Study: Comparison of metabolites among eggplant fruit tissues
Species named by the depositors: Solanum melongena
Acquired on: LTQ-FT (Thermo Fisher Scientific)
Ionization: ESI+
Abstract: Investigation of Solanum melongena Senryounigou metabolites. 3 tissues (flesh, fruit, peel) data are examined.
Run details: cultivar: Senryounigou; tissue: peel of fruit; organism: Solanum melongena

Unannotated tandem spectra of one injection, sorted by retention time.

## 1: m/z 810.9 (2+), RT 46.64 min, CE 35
1222.8 (7), 1221.6 (10), 1166.6 (5), 1165.6 (16), 1164.6 (18), 1065.5 (13), 994.4 (5), 793.2 (5), 789.0 (5), 788.1 (20), 737.6 (24), 736.7 (100), 727.9 (7), 722.7 (17), 681.2 (7), 680.0 (64), 667.1 (4), 666.3 (29)

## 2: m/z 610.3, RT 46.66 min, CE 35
591.4 (4), 578.3 (9), 577.3 (27), 560.4 (3), 449.2 (22), 448.2 (100), 436.3 (14), 399.4 (3), 398.3 (33), 397.3 (100), 395.5 (4), 381.2 (3), 368.3 (13), 366.4 (5), 365.2 (13), 236.2 (10), 195.1 (16), 174.2 (3)

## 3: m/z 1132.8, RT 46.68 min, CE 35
1102.4 (4), 1101.5 (100), 1083.7 (3), 1043.6 (4), 665.2 (4)

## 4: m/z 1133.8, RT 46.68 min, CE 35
1102.6 (51), 1101.5 (100), 1100.9 (5), 1043.4 (3)

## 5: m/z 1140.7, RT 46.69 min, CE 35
1124.8 (3), 1123.8 (10), 1122.7 (26), 1121.7 (38), 1084.7 (5), 1083.7 (27), 1082.7 (54), 1081.7 (100), 1054.8 (3), 1053.7 (3), 1010.6 (6), 914.5 (2), 879.6 (2)

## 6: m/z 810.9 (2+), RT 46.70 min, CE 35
1222.6 (5), 1221.6 (11), 1165.6 (8), 1164.6 (17), 1066.7 (5), 1065.5 (10), 994.5 (4), 794.2 (5), 793.3 (11), 788.5 (10), 737.6 (19), 736.6 (100), 727.9 (6), 723.8 (4), 722.6 (12), 681.3 (12), 680.1 (68), 666.1 (16)

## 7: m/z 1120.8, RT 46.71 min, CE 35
1103.7 (10), 1102.7 (100), 1101.8 (32), 1093.9 (17), 1088.6 (12), 1087.8 (8), 1084.8 (40), 1044.7 (45), 1043.4 (8), 995.1 (7), 964.8 (12), 892.3 (10), 810.6 (7), 765.3 (8), 666.3 (45), 665.3 (38), 648.6 (11), 647.9 (10)

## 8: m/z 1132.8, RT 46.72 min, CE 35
1102.6 (4), 1101.5 (100), 1043.7 (4), 892.3 (2), 665.4 (3)

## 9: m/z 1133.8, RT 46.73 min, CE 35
1102.5 (48), 1101.5 (100), 1044.6 (2), 1043.6 (4)

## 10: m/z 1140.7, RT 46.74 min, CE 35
1124.9 (4), 1123.8 (10), 1122.7 (26), 1121.8 (38), 1111.9 (3), 1084.7 (8), 1083.7 (25), 1082.7 (56), 1081.7 (100), 1054.7 (2), 1053.6 (4), 1011.6 (3), 1010.6 (4)

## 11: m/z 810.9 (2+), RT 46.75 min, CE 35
1222.8 (8), 1221.7 (9), 1165.6 (18), 1164.7 (28), 1066.6 (6), 1065.5 (15), 994.6 (8), 793.3 (15), 788.1 (23), 738.1 (6), 737.1 (72), 736.3 (80), 723.4 (6), 722.6 (20), 681.2 (16), 680.2 (100), 666.8 (9), 665.9 (17)

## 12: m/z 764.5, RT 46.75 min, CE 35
745.6 (3), 729.2 (6), 711.5 (3), 653.6 (5), 652.7 (5), 651.6 (8), 621.5 (3), 586.3 (4), 585.4 (100), 575.6 (2), 567.5 (14), 493.5 (5), 449.5 (3), 337.4 (2), 335.3 (9), 309.3 (3), 307.3 (6), 305.2 (3)

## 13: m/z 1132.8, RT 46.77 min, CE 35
1102.6 (3), 1101.5 (100), 1043.5 (4), 665.4 (2)

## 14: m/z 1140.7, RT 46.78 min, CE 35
1123.7 (11), 1122.8 (24), 1121.7 (39), 1112.8 (2), 1111.7 (3), 1084.6 (6), 1083.7 (17), 1082.7 (65), 1081.6 (100), 1054.6 (3), 1053.6 (4), 1012.8 (3), 1010.6 (4), 914.7 (2)

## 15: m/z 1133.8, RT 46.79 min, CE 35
1102.6 (39), 1101.5 (100), 1044.3 (3), 1043.3 (3)

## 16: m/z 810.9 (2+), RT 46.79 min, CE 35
1222.7 (7), 1221.7 (8), 1166.6 (4), 1165.6 (13), 1164.6 (20), 1066.7 (5), 1065.6 (9), 793.3 (7), 789.0 (4), 788.1 (21), 737.5 (17), 736.6 (100), 727.8 (7), 723.2 (7), 722.4 (10), 680.6 (36), 679.9 (31), 666.1 (20)

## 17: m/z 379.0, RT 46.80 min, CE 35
312.0 (28), 311.1 (11), 310.0 (100)

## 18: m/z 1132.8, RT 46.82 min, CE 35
1101.6 (100), 1043.5 (5), 665.5 (3)

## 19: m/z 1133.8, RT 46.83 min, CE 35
1102.5 (41), 1101.5 (100), 1083.8 (2), 1044.4 (3), 1043.4 (2)

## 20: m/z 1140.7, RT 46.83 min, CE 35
1124.5 (2), 1123.7 (9), 1122.7 (24), 1121.7 (37), 1112.8 (3), 1111.8 (4), 1084.7 (5), 1083.7 (20), 1082.7 (72), 1081.7 (100), 1054.6 (3), 1053.6 (3), 1010.5 (4), 914.8 (2)

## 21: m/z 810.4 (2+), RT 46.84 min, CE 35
1222.7 (6), 1221.6 (8), 1165.7 (11), 1164.6 (16), 1065.7 (10), 994.6 (4), 793.8 (6), 792.8 (4), 788.2 (15), 737.6 (18), 736.6 (100), 727.7 (9), 723.3 (9), 722.5 (11), 681.1 (7), 680.1 (60), 667.0 (4), 666.2 (14)

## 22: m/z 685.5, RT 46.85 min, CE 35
667.2 (5), 641.4 (2), 635.1 (3), 574.6 (7), 573.5 (100), 572.7 (45), 571.5 (14), 404.8 (2), 391.8 (2), 318.5 (6), 317.5 (14), 313.5 (3), 300.5 (2)

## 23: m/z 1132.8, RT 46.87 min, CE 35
1102.6 (2), 1101.5 (100), 1083.7 (3), 1043.4 (4), 665.3 (4)

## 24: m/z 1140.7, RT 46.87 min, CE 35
1124.6 (3), 1123.8 (7), 1122.8 (24), 1121.7 (40), 1112.9 (2), 1111.7 (3), 1084.7 (8), 1083.7 (24), 1082.7 (59), 1081.7 (100), 1054.6 (3), 1053.6 (4), 1010.7 (4)

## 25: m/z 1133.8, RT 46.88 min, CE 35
1102.5 (45), 1101.5 (100), 1043.2 (2)

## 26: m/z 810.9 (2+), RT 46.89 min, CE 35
1222.7 (6), 1221.8 (8), 1166.9 (6), 1165.8 (11), 1164.6 (21), 1065.5 (7), 994.6 (4), 788.3 (11), 737.7 (18), 736.6 (100), 727.7 (5), 723.4 (5), 722.5 (11), 681.1 (9), 680.1 (67), 666.7 (11), 665.9 (11), 308.2 (5)

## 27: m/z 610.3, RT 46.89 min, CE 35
578.3 (10), 577.3 (21), 450.3 (4), 449.3 (24), 448.3 (95), 437.3 (4), 436.2 (14), 399.4 (4), 398.4 (22), 397.3 (100), 396.3 (7), 395.3 (4), 368.3 (10), 366.3 (4), 365.2 (13), 348.4 (3), 236.3 (8), 195.1 (18)

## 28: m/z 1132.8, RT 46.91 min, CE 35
1101.5 (100), 1083.7 (2), 1043.6 (4), 892.4 (2), 665.4 (3)

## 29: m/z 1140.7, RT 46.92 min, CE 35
1123.7 (9), 1122.7 (19), 1121.7 (40), 1111.5 (2), 1084.7 (5), 1083.7 (22), 1082.7 (62), 1081.6 (100), 1055.7 (2), 1054.7 (4), 1053.6 (4), 1011.7 (2), 1010.6 (3)

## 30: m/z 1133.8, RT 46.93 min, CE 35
1102.6 (52), 1101.5 (100), 1100.9 (4), 1044.6 (2), 1043.6 (3)

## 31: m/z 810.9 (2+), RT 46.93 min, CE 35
1222.7 (12), 1221.6 (20), 1165.6 (21), 1164.6 (29), 1066.6 (10), 1065.6 (15), 994.5 (10), 793.8 (14), 788.2 (26), 738.1 (8), 737.1 (100), 736.4 (86), 727.8 (9), 723.1 (29), 722.4 (16), 680.8 (54), 679.8 (52), 666.2 (31)

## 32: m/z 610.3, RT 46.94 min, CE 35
592.3 (4), 578.4 (6), 577.4 (20), 450.3 (5), 449.4 (22), 448.3 (88), 436.3 (16), 434.3 (3), 399.3 (3), 398.4 (20), 397.3 (100), 395.3 (4), 368.2 (8), 366.4 (4), 365.3 (12), 337.3 (2), 236.2 (8), 195.1 (14)

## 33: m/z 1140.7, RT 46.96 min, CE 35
1124.6 (2), 1123.7 (9), 1122.7 (25), 1121.7 (33), 1084.7 (7), 1083.8 (18), 1082.7 (52), 1081.7 (100), 1054.7 (2), 1053.6 (4), 1011.8 (3), 1010.6 (4)

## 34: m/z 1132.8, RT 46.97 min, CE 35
1102.3 (2), 1101.5 (100), 1083.7 (3), 1043.5 (3), 665.4 (4)

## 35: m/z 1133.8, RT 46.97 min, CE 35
1102.6 (40), 1101.5 (100), 1043.5 (2), 665.4 (3)

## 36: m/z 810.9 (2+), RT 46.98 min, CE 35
1222.7 (7), 1221.6 (11), 1166.6 (8), 1165.6 (15), 1164.6 (25), 1065.6 (17), 994.7 (7), 793.2 (8), 788.2 (23), 737.1 (85), 736.4 (81), 728.1 (10), 723.6 (9), 722.7 (26), 681.1 (18), 680.1 (100), 666.6 (19), 665.9 (12)

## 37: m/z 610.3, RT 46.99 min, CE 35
592.5 (3), 578.3 (9), 577.4 (22), 450.3 (5), 449.3 (23), 448.3 (82), 436.3 (13), 399.4 (3), 398.3 (22), 397.3 (100), 396.4 (5), 395.5 (4), 381.3 (3), 368.3 (12), 365.4 (13), 236.3 (6), 215.0 (3), 195.2 (14)

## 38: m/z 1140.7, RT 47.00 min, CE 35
1124.8 (2), 1123.7 (10), 1122.7 (24), 1121.7 (37), 1112.9 (2), 1111.7 (3), 1084.8 (4), 1083.7 (21), 1082.7 (62), 1081.6 (100), 1054.8 (3), 1053.8 (3), 1010.6 (2)

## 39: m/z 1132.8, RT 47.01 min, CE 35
1101.5 (100), 1043.2 (4), 665.4 (2)

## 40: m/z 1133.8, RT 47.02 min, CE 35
1102.6 (48), 1101.5 (100), 1044.5 (2), 1043.4 (3), 665.2 (2)

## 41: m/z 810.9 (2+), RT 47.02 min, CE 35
1221.7 (8), 1165.7 (11), 1164.7 (16), 1066.6 (5), 1065.6 (8), 793.7 (8), 789.1 (5), 788.1 (14), 738.2 (5), 737.5 (12), 736.6 (100), 727.6 (4), 722.4 (9), 681.5 (5), 680.6 (43), 679.9 (33), 666.7 (10), 665.9 (8)

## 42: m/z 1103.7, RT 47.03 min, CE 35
1084.7 (19), 1083.6 (22), 1045.6 (7), 1044.5 (23), 1043.5 (38), 892.5 (18), 859.6 (6), 834.5 (8), 667.4 (8), 666.4 (37), 665.4 (100), 648.5 (7), 647.3 (22), 607.3 (17), 504.4 (7), 486.3 (15), 485.3 (9), 339.2 (7)

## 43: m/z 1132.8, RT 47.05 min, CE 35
1102.5 (2), 1101.5 (100), 1100.9 (3), 1083.9 (2), 1043.5 (5), 665.3 (3)

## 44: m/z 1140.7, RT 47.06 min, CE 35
1123.7 (9), 1122.7 (21), 1121.7 (36), 1084.7 (5), 1083.7 (19), 1082.7 (53), 1081.7 (100), 1054.8 (3), 1053.7 (3), 1011.7 (3), 1010.6 (4), 914.6 (2)

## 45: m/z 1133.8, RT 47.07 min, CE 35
1102.6 (47), 1101.5 (100), 1043.4 (3), 892.6 (2)

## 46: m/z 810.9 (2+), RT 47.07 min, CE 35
1222.6 (6), 1221.7 (9), 1166.8 (7), 1165.5 (14), 1164.6 (18), 1066.7 (4), 1065.6 (9), 793.3 (8), 789.1 (5), 788.2 (15), 737.6 (15), 736.7 (100), 727.7 (6), 723.7 (4), 722.8 (18), 681.1 (12), 680.2 (58), 666.2 (16)

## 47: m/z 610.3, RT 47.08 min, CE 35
592.4 (3), 578.3 (7), 577.4 (20), 450.3 (5), 449.4 (17), 448.3 (79), 436.3 (12), 434.2 (3), 398.3 (23), 397.2 (100), 395.6 (3), 368.3 (7), 366.3 (4), 365.3 (13), 336.2 (2), 236.3 (8), 195.1 (15), 174.3 (3)

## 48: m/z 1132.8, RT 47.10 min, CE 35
1102.2 (2), 1101.5 (100), 1043.2 (4)

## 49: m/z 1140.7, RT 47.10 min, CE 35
1123.8 (11), 1122.7 (22), 1121.7 (37), 1111.6 (3), 1084.8 (7), 1083.7 (19), 1082.7 (50), 1081.7 (100), 1054.6 (2), 1053.6 (4), 1010.7 (5), 879.4 (2)

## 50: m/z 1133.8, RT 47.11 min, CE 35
1102.6 (40), 1101.5 (100), 1043.4 (3)

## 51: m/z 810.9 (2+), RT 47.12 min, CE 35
1222.7 (7), 1221.6 (8), 1166.7 (3), 1165.8 (9), 1164.6 (21), 1066.6 (4), 1065.5 (12), 995.7 (4), 994.7 (5), 793.2 (9), 788.2 (14), 737.6 (20), 736.7 (100), 727.8 (6), 722.7 (15), 681.0 (9), 680.1 (61), 666.0 (15)

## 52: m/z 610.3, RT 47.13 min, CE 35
592.4 (4), 578.4 (10), 577.3 (27), 450.3 (4), 449.4 (22), 448.4 (100), 436.2 (14), 434.5 (4), 399.4 (4), 398.3 (25), 397.3 (97), 396.5 (10), 395.4 (5), 368.4 (14), 366.3 (5), 365.3 (13), 236.3 (8), 195.1 (15)

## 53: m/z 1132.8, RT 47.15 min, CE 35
1101.4 (100), 1043.4 (6), 665.4 (3)

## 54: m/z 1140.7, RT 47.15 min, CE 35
1124.7 (2), 1123.7 (7), 1122.7 (23), 1121.7 (44), 1111.8 (3), 1084.7 (5), 1083.7 (23), 1082.8 (58), 1081.7 (100), 1053.7 (4), 1011.7 (4), 1010.7 (4), 879.6 (2)

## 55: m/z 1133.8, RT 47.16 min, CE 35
1102.5 (46), 1101.5 (100), 1043.6 (2)

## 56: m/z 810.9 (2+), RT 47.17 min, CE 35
1222.7 (8), 1221.7 (15), 1165.6 (14), 1164.6 (22), 1065.5 (8), 994.7 (6), 793.5 (12), 789.1 (7), 788.2 (17), 737.5 (16), 736.7 (100), 723.3 (7), 722.5 (14), 680.5 (27), 679.9 (33), 671.5 (6), 667.1 (6), 666.2 (21)

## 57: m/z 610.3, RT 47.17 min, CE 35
592.5 (5), 578.4 (10), 577.5 (22), 450.4 (4), 449.3 (24), 448.3 (98), 437.2 (4), 436.2 (13), 399.4 (3), 398.3 (24), 397.2 (100), 395.2 (5), 368.2 (12), 366.4 (4), 365.4 (11), 236.2 (9), 195.1 (17), 174.2 (4)

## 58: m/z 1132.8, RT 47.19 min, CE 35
1102.4 (3), 1101.5 (100), 1043.5 (4), 665.4 (2)

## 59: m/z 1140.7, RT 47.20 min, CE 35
1124.9 (3), 1123.7 (8), 1122.7 (26), 1121.7 (39), 1111.7 (3), 1084.8 (5), 1083.7 (21), 1082.6 (61), 1081.6 (100), 1053.6 (3), 1011.6 (2), 1010.7 (4)

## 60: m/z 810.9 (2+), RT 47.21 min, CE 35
1222.7 (9), 1221.6 (14), 1166.7 (7), 1165.6 (16), 1164.6 (26), 1066.6 (6), 1065.6 (10), 994.6 (8), 793.8 (6), 789.0 (5), 788.1 (14), 737.6 (16), 736.6 (100), 722.6 (21), 681.6 (4), 680.5 (39), 679.8 (41), 666.0 (16)
